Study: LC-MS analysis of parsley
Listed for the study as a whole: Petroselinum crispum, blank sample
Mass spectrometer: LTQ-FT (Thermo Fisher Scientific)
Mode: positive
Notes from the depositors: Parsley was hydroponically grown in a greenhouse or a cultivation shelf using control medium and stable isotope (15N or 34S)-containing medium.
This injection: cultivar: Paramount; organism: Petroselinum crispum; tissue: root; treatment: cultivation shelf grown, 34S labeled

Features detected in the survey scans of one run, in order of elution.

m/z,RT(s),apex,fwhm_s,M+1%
964.8258,5968,1.1e5,31,-
1009.8203,5968,1.0e5,19,83
494.3782,5968,9.8e4,19,32
562.9526,5968,8.4e4,31,-
562.0730,5968,7.8e4,33,-
614.7407,5968,7.5e4,31,-
516.9737,5968,7.3e4,31,-
959.6778,5968,6.9e4,29,-
677.0223,5968,6.7e4,31,-
612.6467,5968,6.2e4,31,-
1027.8309,5968,6.2e4,16,69
563.8350,5968,5.7e4,31,-
610.5671,5968,4.4e4,33,-
839.1637,5968,4.2e4,27,-
530.3993,5968,3.9e4,14,32
479.8508,5968,3.9e4,21,-
571.4542,5968,3.6e4,19,-
460.7571,5968,3.4e4,8,-
615.7929,5968,3.4e4,31,-
802.6613,5968,3.2e4,20,-
560.7587,5968,3.2e4,31,-
516.2317,5968,3.0e4,29,-
520.2132,5968,3.0e4,26,-
614.3330,5969,1.0e5,7,-
552.9013,5969,9.2e4,7,-
682.5350,5969,8.6e4,16,59
843.0971,5969,8.1e4,29,-
673.2213,5969,5.8e4,33,-
789.8433,5969,5.1e4,23,-
616.5121,5969,5.0e4,29,41
846.0717,5969,3.9e4,31,-
182.0964,5969,3.1e4,17,-
588.4805,5969,2.9e4,18,-
1114.9462,5969,2.7e4,20,72
614.3413,5970,1.2e5,11,-
962.2447,5970,9.4e4,31,-
941.7177,5970,7.3e4,16,-
1124.1132,5970,6.6e4,31,-
561.1960,5970,6.0e4,31,-
757.5749,5970,5.9e4,17,29
1122.3594,5970,5.0e4,29,-
847.0677,5970,4.1e4,31,-
671.9639,5970,4.0e4,29,-
502.6404,5970,3.9e4,35,-
425.3176,5970,3.6e4,11,-
921.4969,5970,3.4e4,14,-
1167.8893,5970,3.2e4,14,-
482.1017,5970,3.0e4,29,-
455.2792,5970,2.8e4,21,-
481.7789,5970,2.8e4,33,-
489.3728,5970,2.7e4,8,-
871.7665,5970,2.7e4,27,-
691.1313,5972,1.0e5,11,-
519.2122,5972,9.7e4,33,-
552.9084,5972,9.7e4,13,-
967.4203,5972,7.9e4,31,-
1120.6109,5972,7.8e4,29,-
750.2048,5972,7.5e4,31,-
801.6583,5972,7.0e4,16,-
502.6458,5972,6.6e4,13,-
1127.6368,5972,6.5e4,24,-
1000.7854,5972,6.2e4,37,-
1382.2128,5972,5.8e4,13,-
560.3218,5972,5.7e4,31,-
748.6435,5972,5.6e4,29,-
394.9362,5972,5.4e4,23,-
286.2165,5972,5.3e4,12,22
1095.9329,5972,5.2e4,20,-
372.3292,5972,5.0e4,18,-
481.1344,5972,4.8e4,31,-
1125.8723,5972,4.3e4,29,-
613.6918,5972,4.2e4,29,-
1105.7861,5972,4.1e4,13,-
518.0906,5972,3.9e4,31,-
519.5871,5972,3.4e4,33,-
1353.9974,5972,3.4e4,26,-
751.7725,5972,3.3e4,31,-
368.6083,5972,3.3e4,14,-
480.4917,5972,3.2e4,33,-
553.4155,5972,3.1e4,16,-
845.0777,5972,3.1e4,26,-
1340.1184,5972,3.1e4,17,-
960.9597,5972,3.1e4,31,-
1129.4075,5972,3.0e4,31,-
559.4503,5972,2.9e4,24,-
954.8620,5972,2.9e4,24,-
561.6341,5972,2.7e4,29,-
869.7600,5973,1.0e5,27,-
614.3291,5973,9.3e4,16,-
937.8630,5973,8.8e4,31,64
691.1189,5973,8.8e4,18,-
552.8980,5973,8.3e4,12,-
653.5719,5973,3.9e4,29,-
460.7500,5973,3.3e4,18,-
1113.9434,5973,3.1e4,20,-
327.2714,5975,7.7e4,21,-
502.6350,5975,6.4e4,21,-
795.6077,5975,6.2e4,9,65
394.9311,5975,4.3e4,24,-
425.3090,5975,3.3e4,22,-
552.9178,5976,3.0e4,16,-
951.8425,5978,8.9e4,35,-
569.4350,5978,8.4e4,12,40
575.5040,5978,6.3e4,296,-
881.7212,5978,3.6e4,11,44
1312.0675,5979,6.3e4,37,98
657.5666,5979,3.9e4,31,-
614.3184,5981,6.2e4,17,-
552.8884,5981,5.1e4,21,-
789.8322,5981,3.7e4,47,-
342.2552,5981,3.3e4,14,27
1105.7466,5981,2.8e4,22,-
581.4567,5983,2.8e4,14,39
961.8444,5985,8.2e4,27,71
649.5588,5987,1.2e5,27,37
817.3916,5991,3.8e4,17,-
611.1835,5991,3.0e4,53,-
569.3587,5994,4.2e4,23,38
614.3458,5997,2.8e4,14,-
614.2933,6004,4.4e4,7,-
552.8653,6004,4.3e4,15,-
691.0762,6004,3.8e4,7,-
583.4727,6004,3.3e4,13,31
703.5821,6006,3.5e4,11,60
327.2715,6006,3.3e4,44,-
664.4690,6006,3.0e4,13,-
328.2844,6006,2.9e4,9,-
475.3937,6008,1.3e5,15,39
516.4200,6008,6.5e4,13,44
614.3217,6008,4.5e4,9,-
701.5657,6008,3.2e4,9,38
614.3101,6010,7.1e4,14,-
552.8807,6010,6.1e4,22,-
691.0966,6010,5.6e4,18,-
502.6194,6010,3.7e4,13,-
328.2847,6010,3.5e4,22,-
610.1848,6012,8.3e4,50,-
614.3333,6012,5.1e4,16,-
764.4115,6012,3.4e4,14,52
789.8523,6012,3.3e4,9,-
394.9321,6012,2.7e4,20,-
565.1557,6012,2.7e4,149,-
556.4004,6013,4.9e4,14,44
1382.1844,6013,2.9e4,20,-
502.6262,6015,3.9e4,11,-
394.9180,6015,3.4e4,13,-
552.8908,6019,4.1e4,24,-
339.1592,6019,3.0e4,11,-
794.4222,6019,2.7e4,22,-
971.5098,6020,7.0e4,9,56
262.2166,6020,4.7e4,21,15
687.4967,6020,2.7e4,60,-
614.3506,6022,5.2e4,16,-
598.4028,6022,3.1e4,11,-
502.3528,6022,3.0e4,7,33
855.5460,6022,2.9e4,27,56
516.3688,6024,5.5e4,7,26
407.2583,6024,4.9e4,11,-
834.6162,6024,3.3e4,30,59
409.2488,6029,1.1e5,14,29
623.2508,6031,3.1e4,14,62
811.5193,6031,2.9e4,29,41
619.4118,6031,2.9e4,16,-
614.3580,6033,6.5e4,7,-
691.1517,6033,5.0e4,16,-
789.8744,6033,3.4e4,34,-
394.9481,6033,2.7e4,21,-
434.2454,6035,5.2e4,15,42
538.3893,6035,3.3e4,16,32
790.5901,6035,3.1e4,29,-
614.3653,6040,5.4e4,11,-
552.9302,6040,4.4e4,8,-
502.6659,6040,2.8e4,8,-
467.2795,6042,3.5e4,13,-
614.4843,6044,3.2e4,18,43
635.4140,6044,2.9e4,20,57
614.3202,6046,5.6e4,20,-
635.4426,6046,5.0e4,12,57
552.8899,6046,4.8e4,20,-
286.2166,6046,4.4e4,11,26
427.3782,6046,2.7e4,28,-
440.3162,6048,8.9e4,10,36
431.2557,6048,7.3e4,12,34
614.3555,6048,6.5e4,15,-
552.9182,6048,5.6e4,32,-
834.5688,6048,2.7e4,8,-
512.3373,6049,4.4e4,12,-
479.3269,6049,3.9e4,10,-
721.4428,6049,3.1e4,15,53
394.9405,6049,2.7e4,34,-
892.5730,6051,7.6e4,8,66
207.1017,6051,4.9e4,15,-
498.3217,6051,3.9e4,12,37
913.5038,6051,3.7e4,8,63
489.2614,6051,3.7e4,12,43
589.4367,6051,3.4e4,35,-
207.1008,6051,3.3e4,13,-
537.3328,6053,6.4e4,16,29
971.5086,6053,4.7e4,10,61
570.4579,6053,4.2e4,35,35
